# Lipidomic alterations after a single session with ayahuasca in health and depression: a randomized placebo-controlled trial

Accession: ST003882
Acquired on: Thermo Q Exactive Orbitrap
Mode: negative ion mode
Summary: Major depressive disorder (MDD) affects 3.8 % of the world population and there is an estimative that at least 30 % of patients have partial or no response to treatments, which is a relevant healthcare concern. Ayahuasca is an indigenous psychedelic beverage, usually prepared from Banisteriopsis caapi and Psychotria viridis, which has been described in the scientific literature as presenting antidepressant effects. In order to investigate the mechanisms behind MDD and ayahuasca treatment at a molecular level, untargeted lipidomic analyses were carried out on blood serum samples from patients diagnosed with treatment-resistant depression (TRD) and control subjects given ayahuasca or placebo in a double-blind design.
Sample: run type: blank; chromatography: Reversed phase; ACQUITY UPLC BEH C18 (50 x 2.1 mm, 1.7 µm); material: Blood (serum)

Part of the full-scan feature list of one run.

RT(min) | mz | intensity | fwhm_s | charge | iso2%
13.46 | 536.2711 | 3.4e5 | 16 | - | -
13.46 | 502.9885 | 3.2e5 | 8 | - | -
13.46 | 333.1555 | 3.1e5 | 20 | - | -
13.46 | 380.0044 | 3.1e5 | 10 | - | -
13.46 | 860.9918 | 2.4e5 | 13 | - | -
13.46 | 174.9546 | 2.0e5 | 7 | - | -
13.47 | 687.5716 | 4.0e5 | 15 | - | -
13.47 | 682.0118 | 4.0e5 | 7 | - | -
13.47 | 518.9653 | 3.7e5 | 10 | - | -
13.47 | 478.2295 | 3.4e5 | 7 | - | -
13.47 | 451.2103 | 3.2e5 | 11 | - | -
13.47 | 411.1788 | 2.7e5 | 16 | - | -
13.47 | 194.9280 | 2.4e5 | 10 | - | -
13.47 | 912.9210 | 2.1e5 | 7 | - | -
13.47 | 429.2127 | 1.7e5 | 13 | - | -
13.49 | 425.0399 | 2.8e5 | 13 | - | -
13.49 | 274.9714 | 1.6e5 | 6 | - | -
13.50 | 467.2051 | 2.9e5 | 9 | - | -
13.50 | 367.0290 | 2.3e5 | 14 | - | -
13.50 | 363.2023 | 2.1e5 | 4 | - | -
13.50 | 371.1709 | 2.1e5 | 5 | - | -
13.50 | 353.1371 | 2.1e5 | 6 | - | -
13.51 | 660.5536 | 4.1e5 | 10 | - | -
13.51 | 234.9755 | 4.1e5 | 27 | - | -
13.51 | 522.2554 | 2.8e5 | 7 | - | -
13.51 | 763.0127 | 2.6e5 | 6 | - | -
13.51 | 275.1499 | 2.4e5 | 13 | - | -
13.51 | 554.2808 | 2.3e5 | 5 | - | -
13.51 | 540.2657 | 2.0e5 | 4 | - | -
13.52 | 376.9868 | 4.0e5 | 17 | - | -
13.52 | 503.2862 | 3.2e5 | 10 | - | -
13.52 | 450.1979 | 3.0e5 | 9 | - | -
13.52 | 481.2211 | 2.7e5 | 7 | - | -
13.52 | 296.0653 | 2.5e5 | 14 | - | -
13.52 | 492.2456 | 2.3e5 | 11 | - | -
13.52 | 188.0050 | 2.1e5 | 17 | - | -
13.52 | 379.1527 | 2.0e5 | 8 | - | -
13.53 | 494.2241 | 4.0e5 | 10 | - | -
13.53 | 552.2661 | 3.9e5 | 7 | - | -
13.53 | 365.1370 | 3.8e5 | 9 | - | -
13.53 | 452.2139 | 3.5e5 | 7 | - | -
13.53 | 389.2181 | 3.4e5 | 4 | - | -
13.53 | 423.1791 | 3.3e5 | 14 | - | -
13.53 | 357.1919 | 3.2e5 | 11 | - | -
13.53 | 433.2442 | 3.1e5 | 10 | - | -
13.53 | 489.2704 | 2.9e5 | 15 | - | -
13.53 | 419.2286 | 2.6e5 | 11 | - | -
13.53 | 413.2179 | 2.6e5 | 11 | - | -
13.53 | 580.2970 | 2.5e5 | 7 | - | -
13.53 | 437.1944 | 2.4e5 | 10 | - | -
13.53 | 594.3125 | 2.3e5 | 9 | - | -
13.53 | 436.1823 | 2.2e5 | 8 | - | -
13.53 | 550.2507 | 2.2e5 | 9 | - | -
13.53 | 508.2404 | 2.0e5 | 9 | - | -
13.53 | 419.2645 | 1.7e5 | 14 | - | -
13.53 | 144.1110 | 1.7e5 | 5 | - | -
13.53 | 445.2078 | 1.6e5 | 7 | - | -
13.55 | 459.2599 | 3.2e5 | 9 | - | -
13.55 | 201.0157 | 2.9e5 | 17 | - | -
13.55 | 409.1631 | 2.9e5 | 18 | - | -
13.55 | 397.1631 | 2.5e5 | 8 | - | -
13.55 | 525.2468 | 2.0e5 | 8 | - | -
13.55 | 538.2502 | 2.0e5 | 5 | - | -
13.55 | 482.2243 | 1.9e5 | 10 | - | -
13.55 | 403.2336 | 1.9e5 | 9 | - | -
13.55 | 371.2073 | 1.8e5 | 16 | - | -
13.55 | 373.2227 | 1.8e5 | 7 | - | -
13.55 | 417.2492 | 1.7e5 | 10 | - | -
13.55 | 477.2701 | 1.6e5 | 10 | - | -
13.56 | 391.1976 | 2.9e5 | 8 | - | -
13.56 | 317.1967 | 2.4e5 | 15 | - | -
13.56 | 630.9580 | 2.1e5 | 11 | - | -
13.56 | 433.2079 | 2.1e5 | 11 | - | -
13.56 | 287.1137 | 1.8e5 | 11 | - | -
13.56 | 550.2860 | 1.6e5 | 7 | - | -
13.57 | 375.2023 | 2.8e5 | 17 | - | -
13.57 | 517.3003 | 2.3e5 | 10 | - | -
13.57 | 519.2800 | 2.1e5 | 9 | - | -
13.57 | 487.2912 | 2.1e5 | 7 | - | -
13.57 | 227.0471 | 2.0e5 | 4 | - | -
13.57 | 389.0761 | 1.9e5 | 11 | - | -
13.58 | 447.2235 | 3.1e5 | 6 | - | -
13.58 | 375.2388 | 2.9e5 | 8 | - | -
13.58 | 125.8997 | 2.6e5 | 9 | - | -
13.58 | 234.1579 | 2.6e5 | 10 | - | -
13.58 | 129.9757 | 1.7e5 | 9 | - | -
13.58 | 283.1551 | 1.6e5 | 4 | - | -
13.58 | 137.0607 | 1.3e5 | 6 | - | -
13.59 | 457.2804 | 2.3e5 | 6 | - | -
13.59 | 819.5936 | 2.0e5 | 10 | - | -
13.59 | 491.2859 | 1.7e5 | 7 | - | -
13.59 | 229.1077 | 1.5e5 | 11 | - | -
13.59 | 375.1660 | 1.5e5 | 11 | - | -
13.59 | 327.1446 | 1.4e5 | 14 | - | -
13.60 | 773.9764 | 3.2e5 | 16 | - | -
13.60 | 475.2543 | 3.1e5 | 15 | - | -
13.60 | 487.2543 | 2.2e5 | 11 | - | -
13.60 | 515.3220 | 2.1e5 | 9 | - | -
13.60 | 239.1288 | 2.1e5 | 20 | - | -
13.60 | 230.0279 | 1.8e5 | 6 | - | -
